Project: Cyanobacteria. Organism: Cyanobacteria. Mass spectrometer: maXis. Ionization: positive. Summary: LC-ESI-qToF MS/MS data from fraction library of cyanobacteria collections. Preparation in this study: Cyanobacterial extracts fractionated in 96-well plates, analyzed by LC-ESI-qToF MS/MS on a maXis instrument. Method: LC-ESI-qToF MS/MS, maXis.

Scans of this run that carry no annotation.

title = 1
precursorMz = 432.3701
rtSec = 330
idx	ProductMz	rel_int
1	432.3663	999
2	406.1543	55
3	385.2841	57
4	358.0412	65
5	351.1262	63
6	350.1833	60
7	341.1505	54
8	246.1578	61
9	147.1134	60
10	144.1043	56

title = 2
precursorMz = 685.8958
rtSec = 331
idx	ProductMz	rel_int
1	685.8887	999
2	684.3944	196
3	683.8746	448
4	683.3799	403
5	682.8840	535
6	606.8607	189
7	495.2845	182
8	256.1891	436
9	171.1345	193
10	139.1133	310

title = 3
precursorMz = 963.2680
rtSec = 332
idx	ProductMz	rel_int
1	963.2578	999
2	961.2525	715
3	897.4380	86
4	760.3585	80
5	701.8701	89
6	686.8911	78
7	633.2500	85
8	610.3853	85
9	585.3475	82
10	562.8012	77

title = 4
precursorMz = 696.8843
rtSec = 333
idx	ProductMz	rel_int
1	696.8762	999
2	694.8740	137
3	694.3738	230
4	693.8720	124
5	693.3084	155
6	692.8897	141
7	455.8104	120
8	344.2083	112
9	257.1893	165
10	248.0849	114

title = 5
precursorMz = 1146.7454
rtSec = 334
idx	ProductMz	rel_int
1	938.6388	160
2	937.6285	205
3	796.5569	444
4	795.5560	857
5	777.5475	160
6	582.4272	273
7	581.4255	999
8	468.3413	132
9	257.1913	156
10	256.1888	712

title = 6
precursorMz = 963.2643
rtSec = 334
idx	ProductMz	rel_int
1	963.2524	999
2	961.2548	725
3	944.2477	66
4	943.2604	53
5	758.9913	50
6	674.1122	54
7	361.2183	50
8	357.1450	58
9	229.0632	57
10	175.0854	65

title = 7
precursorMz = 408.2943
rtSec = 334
idx	ProductMz	rel_int
1	408.2884	999
2	311.2066	100
3	309.2030	166
4	307.6913	95
5	233.0673	97
6	229.0705	154
7	207.0945	125
8	199.0594	89
9	148.0877	95
10	95.0864	97

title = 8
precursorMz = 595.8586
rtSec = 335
idx	ProductMz	rel_int
1	595.8545	644
2	593.8458	485
3	593.3484	574
4	592.8428	999
5	497.2977	144
6	488.7947	110
7	488.2901	168
8	310.2018	133
9	309.2017	639
10	207.0986	125

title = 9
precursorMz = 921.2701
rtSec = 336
idx	ProductMz	rel_int
1	921.2676	999
2	905.2424	786
3	900.0876	773
4	859.0181	733
5	763.6553	759
6	746.4386	733
7	697.8685	733
8	592.8257	719
9	255.0997	826
10	253.0756	986

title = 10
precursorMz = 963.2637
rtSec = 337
idx	ProductMz	rel_int
1	963.2539	999
2	961.2563	772
3	960.2466	35
4	948.4927	33
5	837.4715	36
6	760.8143	34
7	720.9550	33
8	715.2266	39
9	493.2911	33
10	257.1447	35

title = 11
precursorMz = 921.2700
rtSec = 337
idx	ProductMz	rel_int
1	840.3193	902
2	708.3976	838
3	694.8642	806
4	678.9691	902
5	677.9741	999
6	592.8306	870
7	480.1663	822
8	476.1491	919
9	250.9176	886
10	172.0222	758

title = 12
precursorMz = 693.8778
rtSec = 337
idx	ProductMz	rel_int
1	693.8688	999
2	690.3936	379
3	626.8603	759
4	625.3612	387
5	621.2616	350
6	440.2401	416
7	387.2436	394
8	379.1861	350
9	256.1854	671
10	216.1045	379

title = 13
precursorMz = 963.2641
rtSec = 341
idx	ProductMz	rel_int
1	963.2576	999
2	961.2556	553
3	960.7997	60
4	745.6677	49
5	722.0788	58
6	685.8963	48
7	645.5565	48
8	599.8500	60
9	420.1377	60
10	221.0158	49

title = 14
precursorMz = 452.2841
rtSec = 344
idx	ProductMz	rel_int
1	452.2792	999
2	449.2961	110
3	449.2585	116
4	432.3333	110
5	417.0710	183
6	352.2267	170
7	345.2064	109
8	338.2671	163
9	336.2129	129
10	97.1002	116

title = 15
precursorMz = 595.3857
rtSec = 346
idx	ProductMz	rel_int
1	595.3817	999
2	592.3696	21
3	552.3948	25
4	551.3907	60
5	535.3822	12
6	534.3834	48
7	533.3788	127
8	375.2481	12
9	320.1920	13
10	319.1860	51

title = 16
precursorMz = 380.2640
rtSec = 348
idx	ProductMz	rel_int
1	380.2586	999
2	338.1898	52
3	291.0630	44
4	283.8852	47
5	229.0317	47
6	227.1229	51
7	183.0354	53
8	175.1436	44
9	150.1416	47
10	143.0594	51

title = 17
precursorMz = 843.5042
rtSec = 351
idx	ProductMz	rel_int
1	843.4979	999
2	721.3989	59
3	698.3289	45
4	697.4065	46
5	696.8719	82
6	682.9119	50
7	489.2616	56
8	342.9062	45
9	339.2780	44
10	288.9347	47

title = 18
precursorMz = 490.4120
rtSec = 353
idx	ProductMz	rel_int
1	490.4081	999
2	459.3784	97
3	458.3812	163
4	437.2052	59
5	385.1667	48
6	336.8627	53
7	248.1527	47
8	237.1548	50
9	236.1443	109
10	218.1362	55

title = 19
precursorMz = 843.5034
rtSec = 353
idx	ProductMz	rel_int
1	843.4963	999
2	783.4565	96
3	708.3502	92
4	697.3804	166
5	696.8895	105
6	678.8867	94
7	615.3327	105
8	443.2365	103
9	427.2617	138
10	266.1170	110

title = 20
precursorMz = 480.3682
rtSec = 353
idx	ProductMz	rel_int
1	480.3628	999
2	402.0304	117
3	395.0966	130
4	394.2963	329
5	393.2956	199
6	383.7379	109
7	377.3036	142
8	368.1477	109
9	273.1631	109
10	149.0485	115

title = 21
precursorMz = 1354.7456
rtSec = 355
idx	ProductMz	rel_int
1	1354.7339	360
2	1352.7322	579
3	1351.7968	303
4	1350.7977	999
5	1349.7902	721
6	1348.7789	96
7	1265.7151	56
8	885.3987	65
9	703.3634	56
10	480.3582	54

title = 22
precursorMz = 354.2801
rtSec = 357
idx	ProductMz	rel_int
1	354.2762	999
2	337.2668	90
3	336.2647	288
4	320.6849	80
5	306.1947	76
6	290.2184	80
7	215.7711	75
8	187.1383	76
9	144.0779	117
10	132.0783	131

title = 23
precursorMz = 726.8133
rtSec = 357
idx	ProductMz	rel_int
1	725.3008	617
2	724.7990	729
3	724.2962	999
4	723.7979	939
5	723.2965	573
6	722.7935	328
7	708.3708	511
8	697.3823	437
9	694.3811	363
10	527.1835	431

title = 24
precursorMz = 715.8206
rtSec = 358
idx	ProductMz	rel_int
1	715.8149	358
2	685.8888	393
3	636.2447	501
4	635.2504	247
5	634.2509	597
6	631.2630	237
7	366.2377	210
8	356.1197	285
9	170.1161	999
10	134.0956	632

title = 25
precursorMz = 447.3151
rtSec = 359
idx	ProductMz	rel_int
1	447.3118	999
2	445.1945	62
3	411.0321	49
4	334.1866	50
5	273.2400	186
6	272.2355	710
7	236.9397	48
8	161.1149	54
9	160.1103	70
10	147.1022	69

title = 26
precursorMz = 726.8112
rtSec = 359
idx	ProductMz	rel_int
1	726.8068	698
2	725.3002	320
3	724.7969	605
4	724.3041	999
5	723.7977	845
6	723.2992	645
7	722.7930	347
8	693.3994	161
9	527.1845	205
10	526.1865	212

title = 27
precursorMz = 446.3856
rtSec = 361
idx	ProductMz	rel_int
1	446.3816	999
2	328.0259	36
3	289.2765	43
4	273.2394	165
5	272.2356	687
6	236.1494	42
7	162.1093	51
8	161.1166	55
9	160.1127	84
10	157.0955	37

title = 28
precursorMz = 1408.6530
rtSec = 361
idx	ProductMz	rel_int
1	1408.6500	132
2	992.5104	54
3	934.4943	61
4	776.3982	60
5	775.3987	180
6	774.4020	330
7	773.3984	999
8	569.3171	52
9	408.1717	65
10	134.0960	94

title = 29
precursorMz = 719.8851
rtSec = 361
idx	ProductMz	rel_int
1	716.3127	462
2	697.3797	574
3	696.8798	440
4	694.3715	427
5	686.3922	599
6	685.8888	842
7	636.2440	698
8	526.1847	805
9	170.1163	999
10	134.0960	586

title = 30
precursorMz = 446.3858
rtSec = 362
idx	ProductMz	rel_int
1	446.3832	999
2	444.2253	9
3	411.3336	8
4	273.2399	26
5	272.2365	100
6	270.2207	13
7	236.1446	7
8	218.1371	11
9	160.1101	11
10	134.0943	10
